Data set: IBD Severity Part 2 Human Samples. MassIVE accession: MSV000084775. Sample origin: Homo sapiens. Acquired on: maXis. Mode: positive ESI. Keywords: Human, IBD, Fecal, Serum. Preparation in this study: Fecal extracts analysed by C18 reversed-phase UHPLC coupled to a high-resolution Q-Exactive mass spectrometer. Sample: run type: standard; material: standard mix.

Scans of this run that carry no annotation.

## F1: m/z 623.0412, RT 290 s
mz <- c(331.9526, 393.9703, 413.9801, 415.9720, 455.9872, 475.9938, 477.9899, 540.0054, 541.0114, 558.0140)
intensity <- c(6, 12, 17, 9, 14, 23, 48, 100, 15, 36)

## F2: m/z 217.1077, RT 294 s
mz <- c(76.9258, 152.0613, 202.0776, 203.0834, 204.0847, 215.0880)
intensity <- c(4, 5, 100, 43, 7, 45)

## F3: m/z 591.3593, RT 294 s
mz <- c(233.1315, 234.1349, 278.1901, 279.1934)
intensity <- c(11, 4, 100, 20)

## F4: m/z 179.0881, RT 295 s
mz <- c(56.9655, 84.9587, 128.0654, 151.0544, 152.0620, 153.0652, 169.0651, 175.0592, 176.0641, 177.0697)
intensity <- c(9, 7, 12, 8, 100, 13, 8, 7, 57, 79)

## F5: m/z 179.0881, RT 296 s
mz <- c(128.0607, 150.0477, 151.0548, 152.0621, 169.0637, 176.0629, 176.9824, 177.0684)
intensity <- c(18, 16, 11, 74, 17, 76, 8, 100)

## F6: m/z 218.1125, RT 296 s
mz <- c(74.9331, 132.9613, 189.0712, 202.0776, 203.0836, 204.0855, 215.0859, 216.0884)
intensity <- c(6, 6, 6, 100, 65, 13, 40, 19)

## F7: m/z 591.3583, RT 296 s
mz <- c(233.1321, 278.1908, 279.1932)
intensity <- c(13, 100, 30)

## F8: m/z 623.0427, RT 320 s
mz <- c(331.9496, 393.9715, 413.9753, 415.9737, 455.9870, 475.9933, 477.9889, 540.0057, 541.0124, 558.0150)
intensity <- c(7, 22, 13, 16, 13, 11, 37, 100, 8, 23)

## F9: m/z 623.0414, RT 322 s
mz <- c(331.9590, 393.9681, 413.9739, 455.9839, 475.9956, 477.9920, 540.0056, 541.0126, 558.0184, 623.0339)
intensity <- c(9, 20, 12, 12, 18, 26, 93, 8, 25, 100)

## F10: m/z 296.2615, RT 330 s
mz <- c(184.1117, 212.1074, 268.0960)
intensity <- c(43, 33, 100)

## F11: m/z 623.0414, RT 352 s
mz <- c(331.9556, 393.9720, 413.9794, 415.9726, 455.9879, 475.9919, 477.9907, 540.0075, 541.0070, 558.0204)
intensity <- c(10, 20, 8, 13, 18, 17, 41, 100, 9, 40)

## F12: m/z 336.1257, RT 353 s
mz <- c(184.1140, 225.8629, 269.0981, 277.8781, 294.9024, 308.0880, 309.0903, 334.0917)
intensity <- c(5, 6, 10, 4, 7, 100, 21, 7)

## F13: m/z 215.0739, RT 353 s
mz <- c(56.9637, 84.9603, 84.9960, 102.9708, 103.0078, 140.9161, 176.9381, 184.1127, 185.1165, 212.1069)
intensity <- c(12, 40, 23, 10, 21, 12, 10, 72, 10, 100)

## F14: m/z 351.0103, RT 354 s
mz <- c(184.1125, 212.1072, 268.0966, 269.1006, 276.0916, 280.0629, 298.0742, 314.0849, 316.0846, 334.0974)
intensity <- c(10, 17, 100, 14, 15, 11, 15, 10, 24, 24)

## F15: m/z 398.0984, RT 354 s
mz <- c(240.0698, 258.0793, 276.0905, 280.0652, 294.1006, 298.0735, 316.0862, 317.0889, 334.0950, 335.1008)
intensity <- c(20, 31, 54, 60, 25, 80, 69, 14, 100, 16)

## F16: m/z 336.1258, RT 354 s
mz <- c(184.1123, 212.1072, 213.1110, 268.0969, 269.1000, 280.0659, 298.0764, 308.0894, 316.0862, 334.0968)
intensity <- c(36, 30, 20, 100, 65, 24, 26, 55, 25, 26)

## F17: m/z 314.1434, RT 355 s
mz <- c(184.1122, 212.1071, 213.1108, 268.0967, 269.0999)
intensity <- c(17, 25, 4, 100, 18)

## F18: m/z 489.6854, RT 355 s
mz <- c(328.1015, 333.1126, 334.1157, 342.1173, 343.1206)
intensity <- c(11, 39, 4, 100, 11)

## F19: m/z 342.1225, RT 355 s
mz <- c(268.0989, 269.1015, 314.0850, 316.0861, 319.0967, 328.1010, 333.1112, 334.0974, 340.1295, 342.1195)
intensity <- c(100, 27, 30, 12, 27, 48, 16, 9, 6, 48)

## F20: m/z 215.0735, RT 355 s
mz <- c(56.9645, 84.9604, 84.9962, 103.0072, 121.0168, 184.1120, 185.1166, 196.1125, 212.1072, 213.1113)
intensity <- c(16, 9, 15, 8, 5, 89, 17, 5, 100, 12)

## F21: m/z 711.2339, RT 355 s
mz <- c(336.1200, 398.0909, 399.0947, 416.1013, 417.1048, 418.1042)
intensity <- c(6, 74, 17, 100, 20, 5)

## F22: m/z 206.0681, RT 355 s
mz <- c(56.9648, 82.9803, 84.9949, 97.9907, 103.0056, 156.0827, 184.1129, 185.1162, 204.0643)
intensity <- c(16, 5, 18, 5, 19, 6, 100, 24, 5)

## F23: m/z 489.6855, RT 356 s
mz <- c(319.0963, 328.1023, 333.1131, 334.1155, 342.1176, 343.1204)
intensity <- c(5, 14, 38, 4, 100, 11)

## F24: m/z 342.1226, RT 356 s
mz <- c(268.0979, 269.0977, 305.0834, 314.0828, 319.0980, 328.1009, 333.1117, 334.0939, 340.1320, 342.1180)
intensity <- c(100, 18, 12, 30, 13, 58, 20, 11, 16, 56)

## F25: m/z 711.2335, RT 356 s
mz <- c(336.1193, 398.0922, 399.0946, 416.1021, 417.1052)
intensity <- c(8, 73, 15, 100, 20)

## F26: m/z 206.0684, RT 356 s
mz <- c(56.9656, 84.9589, 84.9963, 103.0056, 121.0179, 139.0257, 184.1119, 185.1160)
intensity <- c(14, 6, 16, 17, 9, 5, 100, 15)

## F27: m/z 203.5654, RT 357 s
mz <- c(56.9649, 82.9832, 84.9963, 103.0056, 152.9558, 184.1110, 196.1134)
intensity <- c(20, 7, 7, 16, 6, 100, 8)

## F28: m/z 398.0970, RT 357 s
mz <- c(240.0700, 258.0795, 276.0907, 280.0639, 298.0742, 316.0860, 334.0964, 335.1012, 336.1217, 398.0927)
intensity <- c(40, 35, 47, 70, 100, 99, 96, 24, 23, 39)

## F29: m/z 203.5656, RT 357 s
mz <- c(56.9667, 130.8901, 184.1111, 185.1171, 196.1111, 197.1144)
intensity <- c(13, 6, 100, 13, 20, 5)

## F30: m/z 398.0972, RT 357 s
mz <- c(240.0702, 258.0797, 276.0918, 280.0658, 294.1024, 298.0755, 316.0870, 317.0882, 334.0959, 336.1230)
intensity <- c(31, 45, 39, 51, 25, 67, 100, 25, 98, 19)

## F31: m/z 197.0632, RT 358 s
mz <- c(74.9307, 84.9605, 102.9716, 103.0053, 154.0603, 176.9783, 184.1105, 185.1138)
intensity <- c(24, 22, 23, 24, 11, 11, 100, 19)

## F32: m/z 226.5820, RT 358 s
mz <- c(84.9604, 97.9679, 113.9624, 121.0172, 143.9943, 168.9866, 170.9619, 184.1135)
intensity <- c(90, 100, 87, 73, 82, 66, 100, 89)

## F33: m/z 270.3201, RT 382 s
mz <- c(84.9592, 184.2061, 186.2226, 187.2233, 236.8580)
intensity <- c(7, 14, 100, 9, 5)

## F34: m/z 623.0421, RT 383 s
mz <- c(331.9518, 393.9664, 413.9791, 455.9854, 475.9958, 477.9895, 540.0063, 541.0103, 558.0132, 623.0337)
intensity <- c(5, 9, 10, 10, 16, 35, 84, 9, 26, 100)

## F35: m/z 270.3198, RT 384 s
mz <- c(74.9303, 84.9602, 102.1277, 114.1285, 114.9191, 132.9315, 186.2218, 187.2267)
intensity <- c(5, 6, 16, 4, 4, 5, 100, 8)

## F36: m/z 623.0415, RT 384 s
mz <- c(393.9669, 413.9800, 415.9755, 455.9911, 475.9923, 477.9914, 540.0061, 541.0068, 558.0190, 623.0334)
intensity <- c(10, 13, 12, 16, 16, 27, 100, 12, 28, 98)

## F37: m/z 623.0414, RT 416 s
mz <- c(393.9705, 455.9930, 457.9816, 475.9940, 477.9888, 540.0067, 541.0042, 558.0179, 559.0197, 623.0321)
intensity <- c(14, 10, 7, 13, 27, 74, 9, 26, 7, 100)

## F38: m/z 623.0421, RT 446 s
mz <- c(351.9601, 393.9707, 413.9802, 415.9691, 455.9919, 475.9924, 477.9868, 540.0064, 558.0177, 559.0178)
intensity <- c(10, 19, 9, 18, 10, 12, 36, 100, 32, 9)

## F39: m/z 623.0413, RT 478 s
mz <- c(289.9420, 393.9753, 413.9773, 415.9716, 455.9883, 475.9952, 477.9891, 540.0071, 541.0062, 558.0118)
intensity <- c(8, 11, 11, 8, 12, 13, 41, 100, 10, 27)

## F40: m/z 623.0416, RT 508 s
mz <- c(331.9533, 393.9725, 413.9794, 415.9697, 455.9841, 475.9962, 477.9872, 540.0043, 541.0140, 558.0176)
intensity <- c(9, 19, 9, 17, 19, 19, 30, 100, 13, 22)

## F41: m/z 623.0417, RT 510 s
mz <- c(331.9529, 351.9669, 393.9753, 413.9765, 415.9764, 455.9876, 475.9963, 477.9914, 540.0056, 558.0182)
intensity <- c(15, 10, 9, 12, 15, 19, 20, 37, 100, 33)

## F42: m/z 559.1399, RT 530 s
mz <- c(80.9490, 184.8874, 185.8832, 224.0645, 355.0679)
intensity <- c(46, 71, 42, 43, 100)

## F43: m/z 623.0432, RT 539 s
mz <- c(125.9926, 351.9617, 393.9697, 413.9796, 415.9758, 455.9864, 475.9983, 477.9875, 540.0066, 558.0178)
intensity <- c(11, 11, 18, 15, 12, 17, 32, 37, 100, 21)

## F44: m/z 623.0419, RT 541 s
mz <- c(351.9600, 393.9708, 413.9769, 415.9702, 455.9910, 475.9940, 477.9880, 540.0057, 558.0156, 623.0332)
intensity <- c(10, 13, 10, 9, 15, 16, 37, 100, 28, 97)

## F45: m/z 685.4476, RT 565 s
mz <- c(80.9469, 82.9441, 284.8138, 337.9703, 685.4376)
intensity <- c(5, 4, 5, 4, 100)

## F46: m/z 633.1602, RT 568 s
mz <- c(73.0470, 158.9679, 223.0656, 225.0644, 268.9991, 301.0632, 355.0677, 356.0681, 357.0714, 373.1026)
intensity <- c(53, 40, 67, 70, 45, 42, 100, 100, 92, 75)

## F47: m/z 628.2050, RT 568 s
mz <- c(73.0462, 223.0658, 285.0124, 299.0597, 341.0176, 355.0693, 356.0672, 357.0650, 359.0269, 371.1024)
intensity <- c(17, 46, 31, 26, 17, 100, 31, 19, 28, 34)

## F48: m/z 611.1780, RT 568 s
mz <- c(73.0468, 223.0645, 266.9992, 285.0112, 287.0078, 299.0674, 355.0708, 356.0697, 359.0289, 371.1001)
intensity <- c(25, 23, 24, 30, 27, 26, 100, 40, 24, 25)

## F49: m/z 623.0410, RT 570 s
mz <- c(351.9590, 393.9713, 413.9778, 415.9732, 475.9978, 477.9938, 540.0043, 541.0033, 558.0172, 623.0323)
intensity <- c(13, 12, 19, 13, 14, 30, 94, 11, 33, 100)

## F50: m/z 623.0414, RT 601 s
mz <- c(291.9360, 393.9756, 395.9682, 415.9685, 455.9870, 475.9899, 477.9892, 540.0071, 541.0033, 558.0185)
intensity <- c(8, 12, 8, 12, 11, 16, 30, 100, 8, 31)

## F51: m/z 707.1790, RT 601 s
mz <- c(64.9763, 238.9409, 342.7718, 355.0666, 359.0297, 372.0982, 373.0903, 441.2998, 608.3869, 707.1713)
intensity <- c(6, 5, 7, 11, 6, 7, 7, 5, 6, 100)

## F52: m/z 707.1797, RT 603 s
mz <- c(132.9878, 223.0632, 225.0414, 299.0679, 355.0725, 356.0764, 357.0669, 361.0227, 369.8002, 373.1047)
intensity <- c(46, 59, 54, 42, 100, 76, 60, 37, 39, 48)

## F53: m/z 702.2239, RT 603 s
mz <- c(73.0476, 223.0633, 299.0611, 355.0690, 356.0702, 357.0695, 359.0299, 360.0270, 371.1025, 429.0882)
intensity <- c(18, 27, 34, 100, 53, 46, 29, 20, 36, 25)

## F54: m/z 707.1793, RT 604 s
mz <- c(223.0658, 299.0618, 341.0168, 355.0639, 356.0699, 357.0644, 361.0223, 372.0963, 431.0904, 707.1688)
intensity <- c(3, 4, 2, 2, 6, 3, 3, 2, 2, 100)

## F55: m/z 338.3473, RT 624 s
mz <- c(69.0708, 81.0694, 83.0853, 93.0692, 95.0848, 97.0649, 97.1004, 100.0753, 121.1007, 135.1160)
intensity <- c(71, 51, 100, 56, 57, 55, 64, 69, 57, 67)

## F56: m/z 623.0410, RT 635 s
mz <- c(393.9681, 415.9745, 455.9940, 457.9850, 475.9962, 477.9912, 540.0043, 541.0104, 558.0220, 623.0321)
intensity <- c(9, 7, 9, 6, 17, 35, 81, 8, 24, 100)

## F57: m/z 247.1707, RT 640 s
mz <- c(107.0604, 124.0869, 125.0888, 148.0856, 165.1108)
intensity <- c(16, 100, 6, 21, 5)

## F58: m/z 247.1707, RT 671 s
mz <- c(83.0623, 107.0592, 124.0866, 125.0890, 148.0871)
intensity <- c(12, 6, 100, 7, 12)

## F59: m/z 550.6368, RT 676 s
mz <- c(80.9468, 82.9469, 90.9773, 198.8599, 206.8945, 218.9212, 223.0619, 262.8644, 337.1911, 550.6310)
intensity <- c(6, 9, 12, 6, 6, 5, 6, 6, 6, 100)

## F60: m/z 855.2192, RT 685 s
mz <- c(216.9243, 355.0716, 356.0685, 357.0731, 359.0279, 371.1007, 372.1025, 429.0916, 445.1250, 447.1156)
intensity <- c(96, 95, 100, 49, 100, 48, 89, 72, 62, 57)

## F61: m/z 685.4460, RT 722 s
mz <- c(190.9723, 200.9526, 216.9228, 217.0118, 226.9503, 685.4358)
intensity <- c(5, 5, 23, 7, 23, 100)

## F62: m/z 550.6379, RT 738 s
mz <- c(80.9452, 90.9758, 184.8890, 218.9181, 226.9526, 271.1159, 375.7884, 406.2195, 548.3588)
intensity <- c(30, 100, 26, 33, 65, 27, 25, 30, 26)

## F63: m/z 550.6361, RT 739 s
mz <- c(80.9484, 90.9756, 132.9855, 175.0346, 203.0662, 216.9236, 218.9173, 226.9525, 265.1052, 309.1692)
intensity <- c(90, 59, 52, 76, 50, 100, 73, 85, 51, 64)

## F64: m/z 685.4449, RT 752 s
mz <- c(158.9636, 177.0899, 193.0796, 216.9239, 218.9203, 226.9494, 352.8955, 415.1930, 685.4379)
intensity <- c(9, 7, 5, 20, 5, 24, 6, 5, 100)

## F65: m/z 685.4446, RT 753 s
mz <- c(80.9471, 123.0404, 148.9821, 158.9648, 206.8947, 216.9236, 218.9210, 226.9519, 352.8939, 683.6541)
intensity <- c(42, 30, 33, 47, 37, 95, 63, 100, 39, 33)

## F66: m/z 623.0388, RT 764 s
mz <- c(80.9476, 158.9645, 216.9225, 226.9529, 393.9730, 477.9938, 540.0074, 541.0056, 558.0189, 623.0318)
intensity <- c(17, 26, 47, 22, 13, 19, 81, 16, 26, 100)

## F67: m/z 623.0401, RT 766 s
mz <- c(90.9779, 158.9619, 216.9234, 226.9536, 331.9524, 413.9775, 455.9847, 477.9880, 540.0098, 558.0303)
intensity <- c(32, 21, 39, 49, 20, 31, 19, 33, 100, 28)

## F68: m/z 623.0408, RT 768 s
mz <- c(90.9770, 132.9913, 158.9646, 216.9211, 218.9179, 226.9605, 455.9828, 475.9897, 477.9914, 540.0040)
intensity <- c(48, 20, 40, 34, 28, 37, 39, 24, 49, 100)

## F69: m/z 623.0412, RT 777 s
mz <- c(158.9647, 211.0945, 216.9226, 218.9175, 226.9503, 415.9684, 476.0000, 477.9905, 540.0068, 623.0342)
intensity <- c(25, 17, 100, 22, 22, 21, 22, 32, 66, 93)

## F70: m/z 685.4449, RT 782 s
mz <- c(90.9762, 158.9659, 206.8929, 208.8903, 216.9243, 218.9194, 226.9529, 284.9127, 342.8697, 685.4364)
intensity <- c(18, 13, 8, 7, 45, 9, 26, 9, 8, 100)

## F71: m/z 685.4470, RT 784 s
mz <- c(80.9489, 90.9766, 132.9888, 158.9621, 200.9502, 216.9240, 218.9183, 226.9534, 243.9397, 609.0256)
intensity <- c(16, 42, 14, 30, 11, 89, 30, 100, 13, 11)

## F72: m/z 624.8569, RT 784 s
mz <- c(158.9633, 216.9220, 218.9200, 226.9497, 393.9703, 540.0105, 541.0087, 622.0278, 623.0313)
intensity <- c(9, 14, 6, 17, 4, 17, 4, 100, 23)

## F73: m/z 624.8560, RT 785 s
mz <- c(158.9632, 216.9237, 226.9512, 477.9928, 540.0060, 622.0292, 623.0288)
intensity <- c(6, 10, 21, 6, 14, 100, 14)

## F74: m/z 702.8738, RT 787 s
mz <- c(90.9769, 158.9640, 216.9178, 226.9513, 294.9420, 362.9226)
intensity <- c(11, 18, 4, 100, 5, 15)

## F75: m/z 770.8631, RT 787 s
mz <- c(158.9653, 200.9557, 216.9260, 226.9513, 294.9370, 362.9259, 430.9134, 498.8944)
intensity <- c(8, 7, 4, 100, 12, 28, 18, 5)

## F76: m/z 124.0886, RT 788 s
mz <- c(77.0388, 79.0539, 80.0508, 94.0635, 105.0456, 106.0646, 107.0709, 120.0804, 121.0879, 122.0959)
intensity <- c(26, 31, 14, 12, 21, 100, 48, 41, 79, 75)

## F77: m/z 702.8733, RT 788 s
mz <- c(90.9762, 158.9635, 216.9253, 226.9519, 294.9386, 362.9261, 430.9201)
intensity <- c(6, 16, 4, 100, 5, 25, 5)

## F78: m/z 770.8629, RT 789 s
mz <- c(158.9635, 226.9513, 227.9531, 294.9396, 362.9269, 430.9147, 498.9006)
intensity <- c(11, 100, 5, 7, 33, 31, 8)

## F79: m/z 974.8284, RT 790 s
mz <- c(158.9641, 226.9510, 294.9456, 362.9285, 363.9236, 430.9152, 498.9012, 566.8839, 634.8783, 702.8688)
intensity <- c(28, 66, 5, 49, 4, 100, 29, 39, 17, 19)

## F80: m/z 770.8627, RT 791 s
mz <- c(90.9765, 158.9623, 226.9513, 294.9393, 362.9267, 430.9162, 498.8957)
intensity <- c(5, 10, 100, 9, 38, 23, 7)

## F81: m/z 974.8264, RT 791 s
mz <- c(226.9528, 294.9388, 362.9284, 430.9138, 431.9220, 436.8628, 498.9012, 566.8900, 634.8698, 702.8632)
intensity <- c(94, 10, 52, 100, 13, 9, 59, 55, 26, 31)

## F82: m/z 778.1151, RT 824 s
mz <- c(157.0831, 158.0872, 159.0885, 627.6124)
intensity <- c(100, 17, 10, 5)

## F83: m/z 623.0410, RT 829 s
mz <- c(393.9696, 413.9775, 415.9725, 455.9896, 475.9950, 477.9885, 540.0069, 541.0075, 558.0147, 623.0320)
intensity <- c(18, 11, 7, 14, 15, 30, 82, 7, 28, 100)
